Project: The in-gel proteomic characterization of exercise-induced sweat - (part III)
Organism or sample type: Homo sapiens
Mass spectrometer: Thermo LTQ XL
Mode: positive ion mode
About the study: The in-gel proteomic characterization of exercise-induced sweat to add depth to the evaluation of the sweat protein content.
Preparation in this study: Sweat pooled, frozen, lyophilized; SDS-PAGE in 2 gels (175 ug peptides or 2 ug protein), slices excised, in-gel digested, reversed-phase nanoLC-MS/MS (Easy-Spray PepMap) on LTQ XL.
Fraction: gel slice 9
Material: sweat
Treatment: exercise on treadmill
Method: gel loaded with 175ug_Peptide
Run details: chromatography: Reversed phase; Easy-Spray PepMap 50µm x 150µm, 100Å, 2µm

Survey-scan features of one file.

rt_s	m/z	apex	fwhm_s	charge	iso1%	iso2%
762	645.849	2.5e4	126	-	-	-
762	712.819	1.8e4	155	-	-	-
762	412.909	1.8e4	74	-	-	-
762	561.875	1.4e4	130	-	-	-
762	697.850	1.2e4	117	-	-	-
762	1108.710	1.2e4	132	-	-	-
762	1047.758	1.2e4	80	-	-	-
762	706.841	1.2e4	103	-	-	-
762	639.832	1.1e4	107	-	-	-
762	620.827	9.9e3	84	-	-	-
762	1250.702	9.7e3	113	-	-	-
771	544.894	2.8e4	113	1	25	-
771	978.752	2.3e4	120	-	-	-
771	754.805	2.2e4	125	-	-	-
771	1114.727	1.9e4	78	-	-	-
771	482.855	1.8e4	137	-	-	-
771	781.824	1.8e4	120	-	-	-
771	917.799	1.3e4	84	-	-	-
771	577.898	1.2e4	111	-	-	-
771	836.798	1.0e4	111	-	-	-
771	844.815	9.6e3	117	-	-	-
772	1234.729	2.0e4	102	-	-	-
772	566.888	1.5e4	130	-	-	-
772	984.769	1.5e4	122	-	-	-
772	911.782	1.4e4	117	1	34	-
772	1020.738	1.3e4	74	-	-	-
772	373.900	1.2e4	128	-	-	-
772	392.909	1.1e4	137	-	-	-
772	1240.747	1.1e4	74	-	-	-
772	590.852	1.0e4	99	-	-	-
772	1172.686	1.0e4	85	-	-	-
772	764.761	1.0e4	108	-	-	-
772	1183.732	9.5e3	117	-	-	-
772	1156.715	9.4e3	99	-	-	-
778	826.804	5.2e4	112	-	-	-
778	612.813	2.0e4	83	-	-	-
784	748.788	1.5e4	108	-	-	-
784	900.735	1.3e4	92	-	-	-
784	1036.712	9.8e3	103	-	-	-
799	446.888	1.7e4	117	-	-	-
803	352.898	1.2e4	125	-	-	-
805	379.917	1.4e4	185	-	-	-
805	860.788	1.4e4	102	-	-	-
805	706.802	1.2e4	180	-	-	-
809	770.779	1.2e4	81	-	-	-
812	814.816	1.2e4	134	-	-	-
814	1166.669	9.8e3	104	-	-	-
823	498.827	1.3e4	115	-	-	-
828	628.785	1.3e4	125	-	-	-
838	1163.667	9.5e3	75	-	-	-
845	430.853	1.5e4	124	-	-	-
858	761.759	1.0e4	71	-	-	-
873	376.899	1.4e4	232	-	-	-
887	566.828	1.5e4	111	-	-	-
927	706.802	1.1e4	22	-	-	-
941	545.340	1.9e4	71	-	-	-
957	501.376	1.8e4	86	1	28	-
960	523.358	2.4e4	79	-	-	-
1048	616.352	1.5e4	97	-	-	-
1054	573.392	1.6e4	136	-	-	-
1058	594.370	2.6e4	162	-	-	-
1061	572.388	4.7e4	161	-	-	-
1066	582.286	1.0e4	106	-	-	-
1075	575.259	9.8e3	190	-	-	-
1087	381.211	9.6e3	178	-	-	-
1093	560.305	1.7e4	96	-	-	-
1098	477.280	1.3e4	220	-	-	-
1098	591.232	1.2e4	224	-	-	-
1102	729.462	9.2e3	161	1	53	-
1109	559.294	5.9e4	231	-	-	-
1109	689.252	1.8e4	213	-	-	-
1109	517.337	1.3e4	196	-	-	-
1109	581.276	9.8e3	77	-	-	-
1117	538.315	2.4e4	248	-	-	-
1130	717.353	1.3e4	160	-	-	-
1138	438.269	1.2e4	212	1	28	-
1138	627.208	1.1e4	224	-	-	-
1165	569.249	2.9e4	226	-	-	-
1174	575.314	3.1e4	186	-	-	-
1182	537.312	1.1e5	252	-	-	-
1182	516.333	1.1e5	228	-	-	-
1182	560.297	1.3e4	230	-	-	-
1182	509.217	1.2e4	205	-	-	-
1200	553.277	3.3e4	248	-	-	-
1200	569.297	1.8e4	196	-	-	-
1200	604.218	1.3e4	183	-	-	-
1200	667.270	1.2e4	169	1	26	-
1200	584.262	1.0e4	160	-	-	-
1209	602.371	1.0e4	213	-	-	-
1218	515.330	4.7e5	235	-	-	-
1218	531.350	1.4e5	178	1	21	-
1218	416.287	2.5e4	205	-	-	-
1218	645.331	1.1e4	225	-	-	-
1227	553.332	7.2e4	169	1	26	-
1227	623.349	2.4e4	213	-	-	-
1227	643.316	2.4e4	186	1	34	-
1227	699.374	1.4e4	195	-	-	-
1227	720.352	1.1e4	205	-	-	-
1227	561.269	1.0e4	177	1	28	-
1227	597.296	9.8e3	169	-	-	-
